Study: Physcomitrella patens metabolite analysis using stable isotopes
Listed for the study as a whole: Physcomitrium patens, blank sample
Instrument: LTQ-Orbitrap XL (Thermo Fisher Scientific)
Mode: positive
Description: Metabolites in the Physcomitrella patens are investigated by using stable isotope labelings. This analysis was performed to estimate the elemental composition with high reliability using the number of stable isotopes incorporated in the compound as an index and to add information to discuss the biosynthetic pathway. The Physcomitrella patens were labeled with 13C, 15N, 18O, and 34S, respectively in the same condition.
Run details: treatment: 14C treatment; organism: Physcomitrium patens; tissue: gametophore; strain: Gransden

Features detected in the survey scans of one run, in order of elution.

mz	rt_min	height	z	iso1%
223.064	36.17	7.8e5	1	6
599.410	36.29	5.7e5	-	-
291.196	36.29	2.8e5	-	-
292.199	36.29	2.8e5	-	-
293.202	36.29	2.4e5	-	-
636.424	36.51	4.5e5	1	36
600.413	36.51	2.5e5	1	24
620.430	36.82	1.9e5	-	-
619.427	36.82	1.7e5	-	-
621.434	36.82	1.7e5	-	-
622.437	36.82	1.5e5	-	-
165.076	37.00	4.7e5	1	7
285.133	37.03	7.1e5	1	14
474.249	37.03	4.3e5	1	28
267.123	37.03	3.7e5	1	15
369.170	37.03	3.5e5	1	26
488.264	37.03	3.5e5	1	28
425.136	37.03	3.4e5	1	20
281.102	37.03	3.3e5	1	15
418.222	37.03	2.6e5	1	24
471.249	37.03	2.6e5	1	25
105.070	37.03	2.3e5	1	10
241.567	37.03	2.0e5	2	26
457.233	37.03	1.7e5	1	28
414.140	37.03	1.6e5	2	60
811.309	37.06	2.6e5	1	45
708.481	37.20	2.0e5	1	41
271.188	37.24	3.4e5	1	14
173.154	37.24	2.0e5	1	11
280.248	37.24	1.7e5	1	13
519.328	37.44	1.4e5	-	-
219.187	37.65	7.8e5	1	19
519.328	37.85	2.1e5	-	-
520.331	37.85	2.0e5	-	-
521.334	37.85	1.6e5	-	-
387.180	37.96	4.3e5	1	24
608.440	38.03	4.2e5	-	-
225.200	38.03	3.1e5	1	10
225.191	38.03	2.5e5	-	-
606.433	38.06	8.9e5	-	-
